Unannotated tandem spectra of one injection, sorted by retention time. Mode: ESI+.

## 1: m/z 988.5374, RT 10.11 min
87.045,40 / 89.060,109 / 95.016,68 / 103.076,1000 / 104.080,53 /
133.086,62 / 147.047,68 / 147.101,184 / 225.043,58 / 299.061,44

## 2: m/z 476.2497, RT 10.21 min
111.046,122 / 155.070,963 / 156.076,84 / 173.083,239 / 200.237,1000 /
201.241,195 / 217.111,174 / 389.188,149 / 433.207,866 / 434.211,206

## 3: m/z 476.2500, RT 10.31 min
111.046,124 / 155.072,995 / 156.076,89 / 173.083,224 / 200.237,1000 /
201.243,224 / 217.111,155 / 389.188,106 / 433.207,733 / 434.209,214

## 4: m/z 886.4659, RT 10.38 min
89.060,110 / 91.058,62 / 95.016,74 / 103.076,1000 / 104.079,59 /
133.086,66 / 147.047,60 / 147.102,190 / 225.043,69

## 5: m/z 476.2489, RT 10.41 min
111.046,95 / 155.070,1000 / 156.075,42 / 173.081,275 / 200.237,950 /
201.244,188 / 217.111,202 / 389.179,158 / 433.207,915 / 434.218,225

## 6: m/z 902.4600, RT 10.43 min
87.046,44 / 89.060,111 / 91.059,51 / 95.017,66 / 103.076,1000 /
104.080,52 / 133.086,67 / 147.049,66 / 147.102,173 / 225.047,47

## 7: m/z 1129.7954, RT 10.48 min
89.061,101 / 95.017,71 / 103.076,1000 / 104.080,60 / 133.088,57 /
147.049,64 / 147.104,217 / 225.046,60 / 255.232,136 / 269.249,115 /
1129.793,430

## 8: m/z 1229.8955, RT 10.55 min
89.061,44 / 95.017,42 / 103.076,1000 / 104.080,41 / 133.087,50 /
147.049,45 / 147.103,164 / 309.281,41 / 704.593,41 / 1229.885,804

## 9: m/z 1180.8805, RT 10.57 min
95.086,43 / 103.076,114 / 309.279,1000 / 310.282,179

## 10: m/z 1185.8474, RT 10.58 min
89.061,116 / 103.076,1000 / 147.102,197 / 1185.856,959

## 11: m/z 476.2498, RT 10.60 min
111.046,144 / 155.070,1000 / 156.076,121 / 173.081,248 / 200.237,900 /
201.243,274 / 217.107,158 / 389.182,151 / 433.206,932 / 434.211,199

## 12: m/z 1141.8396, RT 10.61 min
87.045,42 / 89.061,105 / 91.059,37 / 95.017,65 / 103.076,868 /
104.080,80 / 147.102,220 / 309.283,36 / 1141.830,1000

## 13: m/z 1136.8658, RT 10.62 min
103.076,108 / 309.279,1000 / 310.282,193

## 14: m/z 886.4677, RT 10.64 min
89.061,120 / 91.059,46 / 95.017,56 / 103.076,1000 / 104.080,59 /
133.088,59 / 147.049,52 / 147.102,176 / 225.046,61 / 299.067,59 /
309.284,45

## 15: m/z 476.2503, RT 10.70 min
111.045,157 / 129.056,41 / 155.070,1000 / 156.076,111 / 173.081,248 /
200.237,845 / 201.241,228 / 217.111,213 / 389.188,95 / 433.151,42 /
433.207,852 / 434.210,189

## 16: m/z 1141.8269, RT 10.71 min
89.061,68 / 103.076,906 / 147.102,177 / 1141.830,1000

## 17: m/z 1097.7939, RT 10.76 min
89.061,92 / 95.018,68 / 103.076,753 / 147.102,134 / 1097.803,1000

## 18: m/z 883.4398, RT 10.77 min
89.060,115 / 95.017,42 / 103.076,1000 / 147.102,179 / 883.428,107

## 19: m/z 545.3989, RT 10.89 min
200.237,1000 / 201.241,164 / 270.315,405 / 271.318,91

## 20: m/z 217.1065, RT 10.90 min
83.050,165 / 87.045,41 / 89.060,95 / 101.060,146 / 111.044,532 /
117.960,138 / 126.128,43 / 127.075,54 / 129.055,249 / 135.970,55 /
153.937,95 / 155.070,1000 / 156.074,113 / 172.133,108 / 173.081,760 /
174.084,79 / 199.096,98 / 212.879,59 / 217.106,758

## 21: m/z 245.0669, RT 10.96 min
83.050,187 / 111.044,211 / 114.092,1000 / 115.095,86 / 115.964,110 /
116.972,184 / 117.960,223 / 118.968,414 / 124.087,346 / 155.070,328 /
155.975,102 / 157.086,260 / 158.117,244 / 159.048,256 / 160.046,124 /
168.035,161 / 173.081,93 / 178.985,184 / 181.000,93 / 181.043,343 /
182.041,191 / 190.049,214 / 191.046,95 / 198.222,121 / 208.883,141 /
211.883,107 / 212.879,323 / 226.894,215 / 229.894,126 / 230.890,361 /
234.900,218 / 235.895,656 / 236.896,102 / 239.879,117 / 240.874,410 /
245.067,590

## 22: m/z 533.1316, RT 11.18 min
102.093,47 / 103.077,49 / 116.965,50 / 117.111,47 / 134.975,49 /
155.072,113 / 179.000,701 / 202.193,48 / 227.039,48 / 245.013,98 /
245.051,220 / 267.053,328 / 271.026,735 / 272.033,77 / 289.037,628 /
290.043,77 / 311.345,61 / 315.058,221 / 333.066,71 / 336.809,53 /
377.090,1000 / 378.099,206 / 379.101,50 / 442.116,51 / 505.139,69 /
533.131,987

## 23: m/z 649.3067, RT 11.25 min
111.045,96 / 155.070,1000 / 156.076,63 / 173.083,176 / 217.107,312 /
402.161,41 / 433.221,42

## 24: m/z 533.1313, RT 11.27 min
102.092,62 / 134.976,55 / 179.000,487 / 245.013,105 / 245.051,91 /
267.057,281 / 271.027,612 / 289.037,470 / 314.960,68 / 315.059,315 /
350.151,64 / 377.089,955 / 378.100,119 / 533.130,1000

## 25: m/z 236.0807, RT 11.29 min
111.046,53 / 113.965,56 / 155.070,274 / 163.030,101 / 169.933,188 /
173.081,64 / 183.912,231 / 185.928,61 / 193.100,65 / 201.923,276 /
203.939,197 / 213.922,1000 / 214.089,47 / 214.927,86 / 219.937,134 /
231.933,162 / 236.081,256

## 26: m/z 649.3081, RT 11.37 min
111.046,145 / 155.070,1000 / 156.075,48 / 173.083,157 / 217.107,222

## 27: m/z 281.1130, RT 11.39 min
89.060,334 / 107.072,322 / 113.965,78 / 147.057,105 / 175.050,176 /
193.097,333 / 197.892,51 / 208.884,264 / 213.892,120 / 215.905,43 /
218.871,81 / 219.076,1000 / 220.083,118 / 224.881,73 / 226.898,156 /
231.899,614 / 236.882,354 / 237.087,406 / 238.094,83 / 241.888,236 /
253.885,163 / 257.879,41 / 259.894,306

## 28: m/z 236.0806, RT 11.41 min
155.070,166 / 163.028,93 / 169.933,192 / 183.912,213 / 185.929,47 /
193.100,49 / 201.923,248 / 203.938,200 / 213.923,1000 / 214.089,52 /
214.926,83 / 219.933,95 / 231.933,184 / 236.080,198

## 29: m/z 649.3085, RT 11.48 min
111.046,183 / 155.070,1000 / 156.075,66 / 173.083,224 / 210.166,43 /
217.110,230 / 309.220,42 / 561.565,47 / 649.310,131

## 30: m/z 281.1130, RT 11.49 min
89.060,236 / 107.072,239 / 147.057,90 / 149.074,63 / 175.050,159 /
193.097,255 / 208.884,130 / 219.076,1000 / 220.079,139 / 226.897,89 /
231.899,258 / 236.879,125 / 237.087,374 / 241.888,124 / 253.885,183 /
259.899,183

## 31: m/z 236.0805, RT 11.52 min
155.072,160 / 163.028,93 / 169.933,185 / 173.083,44 / 183.912,216 /
185.928,65 / 193.097,47 / 201.923,273 / 203.938,208 / 213.923,1000 /
214.086,69 / 214.923,81 / 219.933,104 / 231.933,178 / 236.080,189

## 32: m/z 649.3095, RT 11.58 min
111.045,156 / 155.072,1000 / 156.076,45 / 173.081,296 / 217.108,358 /
235.058,46 / 329.170,44

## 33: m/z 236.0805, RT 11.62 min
155.070,127 / 163.030,64 / 169.933,198 / 183.912,218 / 185.928,64 /
193.098,41 / 201.923,243 / 203.938,190 / 213.922,1000 / 214.086,49 /
214.926,75 / 219.933,108 / 231.933,170 / 236.080,162

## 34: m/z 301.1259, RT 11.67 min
85.969,40 / 132.070,40 / 155.071,72 / 195.897,75 / 206.890,192 /
221.876,48 / 224.902,297 / 236.880,50 / 251.890,384 / 254.852,188 /
254.890,62 / 256.854,70 / 256.886,56 / 268.854,80 / 272.862,92 /
274.863,68 / 274.907,47 / 277.840,42 / 277.870,177 / 278.875,99 /
295.895,46 / 301.125,1000

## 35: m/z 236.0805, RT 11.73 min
155.070,193 / 163.028,74 / 169.933,181 / 183.912,203 / 185.928,47 /
201.923,237 / 203.938,199 / 213.923,1000 / 214.089,46 / 214.923,88 /
219.933,98 / 231.933,171 / 236.080,181

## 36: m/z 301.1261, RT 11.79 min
84.961,39 / 147.120,28 / 155.072,39 / 195.898,44 / 206.890,69 /
222.992,33 / 224.901,118 / 251.885,208 / 254.853,144 / 256.854,39 /
267.902,39 / 269.854,34 / 274.905,37 / 277.867,41 / 278.874,38 /
301.125,1000

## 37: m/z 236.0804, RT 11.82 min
155.070,195 / 163.028,83 / 169.933,198 / 183.912,209 / 185.928,63 /
193.097,42 / 201.923,246 / 203.938,207 / 213.923,1000 / 214.086,67 /
214.923,74 / 219.933,112 / 231.933,154 / 236.080,196

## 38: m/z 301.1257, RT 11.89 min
112.148,25 / 151.920,24 / 195.898,39 / 206.891,57 / 224.882,31 /
224.902,133 / 251.889,163 / 254.853,55 / 277.866,28 / 279.878,29 /
301.126,1000

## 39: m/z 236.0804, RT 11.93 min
111.046,41 / 155.070,223 / 163.030,115 / 169.933,206 / 173.083,40 /
183.912,257 / 185.928,61 / 201.923,250 / 203.938,240 / 213.923,1000 /
214.086,74 / 214.923,69 / 219.933,107 / 231.933,169 / 236.080,251

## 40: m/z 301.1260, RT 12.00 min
84.961,33 / 108.016,23 / 155.072,49 / 177.018,26 / 206.890,53 /
213.909,32 / 224.900,76 / 251.890,123 / 269.853,25 / 269.899,25 /
301.126,1000

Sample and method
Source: Homo sapiens
MS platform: Q Exactive
Preparation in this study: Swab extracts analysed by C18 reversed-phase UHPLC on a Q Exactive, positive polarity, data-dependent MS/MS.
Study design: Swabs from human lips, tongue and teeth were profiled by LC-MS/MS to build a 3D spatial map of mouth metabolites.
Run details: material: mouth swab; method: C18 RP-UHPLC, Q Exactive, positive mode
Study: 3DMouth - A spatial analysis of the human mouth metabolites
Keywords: Human, Swab, Mouth, Teeth
